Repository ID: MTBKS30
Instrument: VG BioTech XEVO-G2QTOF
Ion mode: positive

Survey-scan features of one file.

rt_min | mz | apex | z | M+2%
3.64 | 233.093 | 1.5e2 | - | -
3.65 | 391.076 | 1.2e2 | - | -
3.65 | 636.244 | 1.1e2 | - | -
3.66 | 449.094 | 1.8e2 | - | -
3.66 | 181.120 | 1.3e2 | - | -
3.66 | 465.099 | 1.1e2 | - | -
3.66 | 493.583 | 3.4e2 | - | -
3.66 | 485.601 | 1.7e2 | - | -
3.66 | 169.124 | 1.1e2 | - | -
3.67 | 369.131 | 1.3e2 | - | -
3.67 | 834.275 | 1.2e2 | - | -
3.67 | 308.094 | 1.1e2 | - | -
3.68 | 169.974 | 2.9e2 | - | -
3.68 | 407.072 | 2.3e2 | - | -
3.68 | 465.106 | 1.5e2 | - | -
3.68 | 625.160 | 1.3e2 | - | -
3.69 | 935.263 | 2.0e2 | - | -
3.70 | 220.152 | 1.8e2 | - | -
3.73 | 199.989 | 1.4e2 | - | -
3.73 | 308.088 | 1.4e2 | - | -
3.73 | 534.667 | 1.2e2 | - | -
3.75 | 527.616 | 1.5e2 | - | -
3.76 | 186.953 | 2.6e2 | - | -
3.78 | 449.115 | 2.1e2 | - | -
3.78 | 169.978 | 2.0e2 | - | -
3.78 | 164.046 | 1.2e2 | - | -
3.79 | 339.099 | 3.2e2 | - | -
3.80 | 288.018 | 1.6e2 | - | -
3.80 | 295.096 | 1.4e2 | - | -
3.81 | 159.961 | 1.3e2 | - | -
3.81 | 141.957 | 2.1e2 | - | -
3.82 | 197.117 | 3.3e2 | - | -
3.82 | 359.170 | 2.5e2 | - | -
3.82 | 135.116 | 2.0e2 | - | -
3.82 | 129.093 | 1.4e2 | - | -
3.82 | 355.095 | 1.3e2 | - | -
3.83 | 151.110 | 1.5e2 | - | -
3.84 | 446.184 | 3.6e2 | - | -
3.84 | 202.950 | 2.1e2 | - | -
3.84 | 517.127 | 1.2e2 | - | -
3.87 | 225.147 | 3.4e2 | - | -
3.87 | 153.126 | 2.0e2 | - | -
3.87 | 369.114 | 2.0e2 | - | -
3.87 | 572.273 | 1.8e2 | - | -
3.87 | 167.103 | 1.6e2 | - | -
3.88 | 207.137 | 3.3e2 | - | -
3.89 | 142.088 | 1.7e2 | - | -
3.90 | 650.219 | 1.8e2 | - | -
3.90 | 186.961 | 1.7e2 | - | -
3.90 | 504.163 | 1.4e2 | - | -
3.90 | 482.265 | 1.3e2 | - | -
3.91 | 460.185 | 2.4e2 | - | -
3.91 | 343.078 | 2.2e2 | - | -
3.91 | 182.083 | 1.3e2 | - | -
3.93 | 535.158 | 2.2e2 | - | -
3.93 | 627.177 | 2.1e2 | - | -
3.93 | 628.183 | 1.4e2 | - | -
3.93 | 155.108 | 1.2e2 | - | -
3.93 | 113.095 | 1.2e2 | - | -
3.94 | 184.985 | 1.8e2 | - | -
3.94 | 199.986 | 1.8e2 | - | -
3.95 | 370.245 | 2.6e2 | - | -
3.95 | 171.990 | 2.2e2 | - | -
3.95 | 514.144 | 1.8e2 | - | -
3.96 | 112.018 | 2.4e2 | - | -
3.96 | 191.143 | 2.2e2 | - | -
3.96 | 209.152 | 2.1e2 | - | -
3.96 | 156.965 | 1.2e2 | - | -
3.96 | 632.213 | 1.1e2 | - | -
3.96 | 315.140 | 2.2e2 | - | -
3.96 | 142.083 | 1.1e2 | - | -
3.97 | 167.107 | 2.4e2 | - | -
3.97 | 612.156 | 2.3e2 | - | -
3.97 | 149.929 | 1.5e2 | - | -
3.98 | 182.985 | 2.5e2 | - | -
3.98 | 182.988 | 2.5e2 | - | -
3.98 | 301.100 | 1.3e2 | - | -
3.98 | 387.197 | 1.2e2 | - | -
3.98 | 153.130 | 1.2e2 | - | -
3.98 | 343.084 | 2.2e2 | - | -
3.98 | 511.096 | 1.7e2 | - | -
3.98 | 263.146 | 1.4e2 | - | -
3.98 | 127.038 | 1.3e2 | - | -
3.98 | 130.050 | 1.3e2 | - | -
3.98 | 476.195 | 2.2e2 | - | -
3.98 | 183.101 | 2.1e2 | - | -
3.98 | 252.084 | 1.7e2 | - | -
3.98 | 135.115 | 1.5e2 | - | -
3.98 | 163.132 | 1.4e2 | - | -
3.98 | 133.099 | 1.2e2 | - | -
3.98 | 226.175 | 1.1e2 | - | -
3.99 | 177.053 | 1.7e2 | - | -
3.99 | 145.049 | 1.6e2 | - | -
3.99 | 316.067 | 1.6e2 | - | -
3.99 | 285.138 | 1.2e2 | - | -
3.99 | 836.289 | 3.5e2 | - | -
3.99 | 544.157 | 2.4e2 | - | -
3.99 | 154.988 | 2.0e2 | - | -
3.99 | 834.272 | 1.2e2 | - | -
4.02 | 113.964 | 1.6e2 | - | -
4.02 | 652.239 | 1.5e2 | - | -
4.02 | 206.077 | 1.3e2 | - | -
4.02 | 227.128 | 1.2e2 | - | -
4.02 | 733.930 | 2.9e2 | - | -
4.02 | 446.190 | 1.8e2 | - | -
4.02 | 181.122 | 1.6e2 | - | -
4.02 | 171.991 | 3.0e2 | - | -
4.02 | 219.107 | 2.6e2 | - | -
4.03 | 284.127 | 2.1e2 | - | -
4.03 | 371.148 | 1.8e2 | - | -
4.03 | 135.119 | 2.3e2 | - | -
4.03 | 284.123 | 2.0e2 | - | -
4.03 | 446.177 | 2.0e2 | - | -
4.03 | 916.892 | 1.6e2 | - | -
4.03 | 141.091 | 1.6e2 | - | -
4.03 | 130.009 | 1.4e2 | - | -
4.03 | 102.032 | 1.2e2 | - | -
4.04 | 733.529 | 1.8e2 | - | -
4.04 | 129.124 | 1.2e2 | - | -
4.04 | 188.958 | 1.2e2 | - | -
4.04 | 89.505 | 1.5e2 | - | -
4.04 | 154.991 | 1.4e2 | - | -
4.04 | 611.163 | 1.9e2 | - | -
4.04 | 202.952 | 1.7e2 | - | -
4.05 | 142.088 | 1.7e2 | - | -
4.06 | 209.159 | 1.3e2 | - | -
4.06 | 149.931 | 1.2e2 | - | -
4.06 | 186.958 | 3.5e2 | - | -
4.08 | 289.070 | 2.7e2 | - | -
4.08 | 476.191 | 2.3e2 | - | -
4.08 | 171.989 | 1.2e2 | - | -
4.11 | 544.051 | 2.1e2 | - | -
4.12 | 447.100 | 2.8e2 | - | -
4.12 | 184.985 | 1.6e2 | - | -
4.12 | 314.144 | 1.1e2 | - | -
4.13 | 950.111 | 2.7e2 | - | -
4.13 | 141.957 | 1.7e2 | - | -
4.13 | 545.054 | 1.3e2 | - | -
4.14 | 179.108 | 1.5e2 | - | -
4.14 | 149.929 | 1.4e2 | - | -
4.16 | 643.167 | 2.8e2 | - | -
4.16 | 224.164 | 2.3e2 | - | -
4.16 | 141.093 | 1.2e2 | - | -
4.18 | 199.988 | 2.0e2 | - | -
4.18 | 821.301 | 1.4e2 | - | -
4.18 | 169.978 | 3.2e2 | - | -
4.18 | 595.166 | 2.4e2 | - | -
4.19 | 125.097 | 1.2e2 | - | -
4.20 | 613.184 | 1.9e2 | - | -
4.20 | 154.990 | 1.8e2 | - | -
4.20 | 90.505 | 1.3e2 | - | -
4.20 | 182.983 | 2.2e2 | - | -
4.20 | 506.204 | 1.9e2 | - | -
4.22 | 171.992 | 2.3e2 | - | -
4.22 | 181.122 | 1.6e2 | - | -
4.22 | 613.199 | 2.1e2 | - | -
4.22 | 128.955 | 1.3e2 | - | -
4.23 | 582.199 | 1.3e2 | - | -
4.24 | 128.948 | 2.5e2 | - | -
4.24 | 705.232 | 1.8e2 | - | -
4.24 | 171.147 | 1.5e2 | - | -
4.24 | 139.987 | 1.2e2 | - | -
4.25 | 181.119 | 2.4e2 | - | -
4.25 | 89.505 | 1.5e2 | - | -
4.25 | 582.214 | 1.4e2 | - | -
4.25 | 625.164 | 1.1e2 | - | -
4.25 | 224.160 | 1.6e2 | - | -
4.26 | 141.090 | 2.6e2 | - | -
4.26 | 184.987 | 1.6e2 | - | -
4.27 | 171.993 | 2.4e2 | - | -
4.28 | 163.038 | 3.0e2 | - | -
4.28 | 501.214 | 2.5e2 | - | -
4.28 | 1173.373 | 2.4e2 | - | -
4.28 | 151.112 | 1.4e2 | - | -
4.28 | 147.117 | 1.2e2 | - | -
4.31 | 181.123 | 1.8e2 | - | -
4.33 | 629.183 | 2.2e2 | - | -
4.34 | 155.102 | 1.2e2 | - | -
4.34 | 210.152 | 1.1e2 | - | -
4.35 | 142.094 | 1.2e2 | - | -
4.35 | 137.095 | 2.5e2 | - | -
4.35 | 154.992 | 1.5e2 | - | -
4.36 | 405.118 | 2.8e2 | - | -
4.36 | 112.017 | 2.5e2 | - | -
4.36 | 628.169 | 1.8e2 | - | -
4.36 | 199.989 | 1.6e2 | - | -
4.36 | 130.010 | 1.1e2 | - | -
4.36 | 371.205 | 3.1e2 | - | -
4.36 | 416.268 | 2.0e2 | - | -
4.36 | 134.104 | 1.2e2 | - | -
4.36 | 483.199 | 2.9e2 | - | -
4.36 | 137.099 | 2.8e2 | - | -
4.36 | 405.132 | 2.0e2 | - | -
4.36 | 153.126 | 1.9e2 | - | -
4.36 | 125.097 | 1.1e2 | - | -
4.37 | 581.213 | 2.9e2 | - | -
4.37 | 186.956 | 2.5e2 | - | -
4.37 | 163.041 | 1.8e2 | - | -
4.37 | 224.161 | 1.6e2 | - | -
4.37 | 582.203 | 1.5e2 | - | -
